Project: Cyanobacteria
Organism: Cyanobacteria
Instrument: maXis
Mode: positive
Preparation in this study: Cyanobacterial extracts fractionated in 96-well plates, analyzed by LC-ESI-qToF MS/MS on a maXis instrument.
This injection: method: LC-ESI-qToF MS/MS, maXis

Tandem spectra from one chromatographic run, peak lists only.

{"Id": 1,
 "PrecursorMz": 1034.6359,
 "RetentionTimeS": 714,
 "peakList": {"226.9493": 157,"294.9262": 34,"337.1685": 33,"362.9246": 49,"421.8909": 33,"425.8986": 34,"484.2321": 60,"485.2321": 67,"487.2345": 32,"494.5632": 141,"495.5676": 100,"496.5741": 53,"503.2289": 32,"510.8000": 58,"517.2665": 40,"531.2401": 163,"532.2395": 77,"559.2357": 85,"560.2303": 47,"570.9952": 34,"576.2639": 36,"590.2490": 73,"591.2621": 999,"592.2613": 302,"593.2670": 65,"702.9766": 38,"823.5472": 35,"869.5542": 438,"869.9576": 34,"870.5576": 367,"871.5706": 72,"872.6837": 35,"914.8508": 39,"928.6887": 34,"1031.7732": 46,"1034.6250": 37}}

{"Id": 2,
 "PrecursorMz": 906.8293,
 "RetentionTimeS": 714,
 "peakList": {"226.9504": 999,"346.9453": 91,"362.9249": 227,"387.0304": 85,"430.9037": 286,"431.9092": 83,"498.9215": 99,"503.2495": 120,"510.8091": 93,"537.2275": 182,"538.2545": 91,"539.2651": 121,"550.2464": 83,"565.2509": 198,"566.8918": 86,"587.2736": 90,"598.2516": 155,"612.2502": 78,"613.2502": 99,"624.2834": 91,"625.2591": 189,"626.2617": 133,"630.2671": 142,"631.2546": 206,"632.2769": 88,"632.4434": 78,"634.8719": 181,"702.8597": 179,"756.4263": 88,"770.8507": 241,"771.8464": 145,"816.5568": 86,"838.8367": 123,"903.5624": 224,"904.5644": 216,"906.8267": 88}}

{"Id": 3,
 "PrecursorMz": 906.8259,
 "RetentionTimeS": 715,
 "peakList": {"158.9606": 122,"226.9498": 999,"336.2437": 60,"362.9238": 145,"430.9091": 111,"490.9421": 62,"491.2420": 60,"494.5713": 84,"495.5614": 68,"498.8954": 75,"504.2448": 83,"537.2274": 178,"538.2424": 171,"539.2163": 105,"539.2567": 60,"551.5298": 65,"565.2423": 71,"566.2523": 92,"566.8885": 97,"581.2047": 83,"607.2629": 79,"608.2564": 115,"613.2381": 64,"625.2677": 227,"626.2620": 80,"627.5013": 61,"630.2687": 65,"631.2572": 94,"632.2546": 82,"634.8740": 133,"702.8543": 259,"703.8692": 82,"704.8623": 68,"770.8511": 209,"903.5606": 238,"904.5750": 184}}

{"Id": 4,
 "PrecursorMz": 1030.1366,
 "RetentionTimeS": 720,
 "peakList": {"158.9637": 40,"226.9483": 57,"312.2156": 38,"320.8593": 69,"352.9142": 39,"362.9255": 87,"430.9145": 62,"459.2239": 41,"476.2515": 45,"485.2331": 64,"494.5672": 460,"495.5699": 218,"515.2521": 85,"523.5958": 48,"531.2374": 243,"541.2260": 56,"542.2259": 50,"558.2208": 44,"559.2293": 108,"560.2374": 79,"575.2635": 84,"590.2507": 49,"591.2595": 999,"592.2659": 314,"592.8316": 43,"593.2635": 47,"594.2911": 38,"606.3081": 39,"684.3844": 45,"810.5320": 44,"829.8438": 44,"869.5584": 578,"870.5620": 298,"906.8463": 40,"931.7986": 39,"1027.7455": 77}}

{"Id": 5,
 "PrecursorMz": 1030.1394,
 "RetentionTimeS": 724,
 "peakList": {"142.1172": 33,"275.1240": 37,"283.2952": 43,"303.0758": 32,"362.9286": 32,"417.1133": 38,"430.9077": 34,"473.2320": 45,"487.2107": 34,"494.5678": 264,"495.5680": 212,"496.5600": 55,"496.5955": 32,"514.2246": 47,"531.2379": 188,"532.2378": 39,"556.7599": 33,"558.2210": 114,"559.2366": 125,"560.2327": 41,"575.2665": 48,"590.2574": 132,"591.2598": 999,"591.4986": 37,"592.2631": 375,"595.5183": 33,"731.4875": 44,"770.8641": 33,"866.5972": 35,"869.5576": 629,"870.5592": 256,"877.4765": 41,"906.8377": 36,"962.8919": 36,"963.3613": 45,"1027.7391": 71}}

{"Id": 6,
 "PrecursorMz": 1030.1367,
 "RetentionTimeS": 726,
 "peakList": {"226.8256": 41,"226.9496": 184,"314.3026": 54,"351.1680": 41,"422.8953": 43,"430.9140": 49,"435.1846": 45,"494.5634": 340,"495.5641": 149,"509.1997": 46,"515.2642": 43,"522.6150": 45,"531.2351": 195,"531.5712": 41,"532.2382": 71,"541.2234": 73,"559.2247": 153,"560.2358": 131,"573.2635": 43,"575.2629": 98,"575.2819": 41,"580.3765": 49,"590.2453": 77,"591.2555": 999,"592.2617": 234,"611.4844": 42,"703.8762": 40,"864.8481": 47,"869.5505": 769,"870.5566": 230,"871.5566": 59,"892.1610": 43,"892.8448": 41,"958.7047": 47,"1015.3135": 40,"1027.7528": 82}}

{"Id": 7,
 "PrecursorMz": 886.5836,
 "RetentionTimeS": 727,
 "peakList": {"226.9509": 270,"336.9237": 51,"362.9240": 70,"378.8978": 60,"459.2197": 89,"473.2320": 56,"504.2446": 57,"513.2343": 65,"515.2453": 99,"517.2485": 51,"531.2390": 501,"532.2431": 127,"533.2498": 53,"541.2161": 65,"549.2736": 66,"550.2439": 57,"559.2356": 225,"560.2255": 98,"590.2514": 96,"591.2587": 999,"592.2625": 572,"593.2657": 182,"594.2653": 65,"606.2763": 55,"607.2788": 111,"608.2721": 90,"609.2787": 144,"809.5505": 57,"827.5618": 51,"869.4705": 60,"869.5585": 619,"870.5612": 446,"871.5558": 101,"872.5535": 79,"882.8146": 59,"886.5867": 112}}

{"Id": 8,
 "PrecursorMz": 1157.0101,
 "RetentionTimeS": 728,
 "peakList": {"158.9843": 474,"160.9985": 474,"179.2139": 628,"226.9860": 978,"262.2223": 453,"271.0137": 433,"292.2177": 402,"328.7015": 412,"362.9807": 556,"396.0446": 381,"430.9793": 772,"446.0563": 412,"491.4882": 412,"494.2394": 381,"498.7519": 515,"498.9684": 999,"499.9840": 422,"567.0203": 402,"572.3412": 546,"582.8608": 495,"634.9627": 474,"651.9731": 402,"664.2230": 391,"685.5445": 556,"847.8027": 402,"884.9280": 443,"969.4635": 495,"1008.9271": 433,"1019.7231": 412,"1027.8690": 402,"1035.8999": 402,"1042.8948": 474,"1089.9993": 772,"1126.4095": 381,"1152.8981": 391,"1155.1091": 371}}

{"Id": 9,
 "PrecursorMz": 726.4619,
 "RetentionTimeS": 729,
 "peakList": {"685.5372": 999,"686.5408": 501,"687.5441": 131}}

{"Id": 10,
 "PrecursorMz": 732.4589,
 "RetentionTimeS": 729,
 "peakList": {"140.9755": 73,"142.9582": 62,"158.9880": 142,"218.9467": 70,"226.9844": 381,"242.9569": 60,"256.2963": 60,"320.9099": 130,"323.1782": 66,"362.9792": 128,"378.2260": 63,"424.3694": 62,"430.9862": 232,"435.2346": 85,"462.0288": 58,"488.8841": 70,"498.9664": 104,"543.2580": 62,"551.4214": 58,"566.9708": 60,"572.9224": 65,"592.3613": 62,"595.3882": 62,"607.4943": 65,"651.9528": 68,"686.5350": 179,"687.5443": 999,"688.5441": 454,"689.5545": 109,"690.5757": 70,"693.6390": 65,"703.9846": 63,"728.6702": 96,"729.8151": 60,"730.6126": 107,"730.9125": 68}}

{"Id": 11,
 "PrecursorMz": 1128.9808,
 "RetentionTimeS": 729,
 "peakList": {"74.0753": 264,"116.0696": 245,"226.9868": 999,"227.9950": 270,"243.9725": 251,"249.9753": 264,"251.1884": 283,"254.9406": 276,"294.9803": 302,"297.3164": 245,"355.1233": 258,"357.9873": 276,"362.9764": 270,"430.9767": 232,"432.9785": 239,"447.9586": 245,"461.7465": 264,"462.9378": 251,"464.6725": 251,"466.5150": 245,"466.7558": 251,"467.6722": 245,"498.9772": 559,"521.9171": 396,"614.3525": 239,"623.3348": 358,"680.4237": 270,"728.8905": 295,"786.9838": 245,"799.5923": 239,"870.9738": 245,"893.6596": 232,"943.2230": 352,"1038.6693": 232,"1039.8757": 302,"1124.9216": 239}}

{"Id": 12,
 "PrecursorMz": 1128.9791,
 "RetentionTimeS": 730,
 "peakList": {"173.1459": 477,"216.9609": 477,"226.9858": 999,"271.0145": 411,"294.2227": 433,"296.9948": 489,"304.2838": 455,"313.9706": 455,"354.9518": 400,"362.9839": 455,"379.9724": 466,"409.9187": 577,"430.9714": 555,"437.2065": 400,"446.9536": 444,"463.2247": 400,"465.4680": 511,"468.5177": 422,"472.0427": 411,"472.1654": 400,"472.5461": 400,"477.1569": 411,"507.2667": 500,"556.9429": 422,"685.5334": 888,"685.5829": 799,"686.5502": 655,"714.8543": 489,"790.1891": 444,"795.8112": 411,"828.9361": 466,"845.7142": 433,"855.9484": 433,"1031.5895": 433,"1056.9064": 477,"1074.9662": 489}}
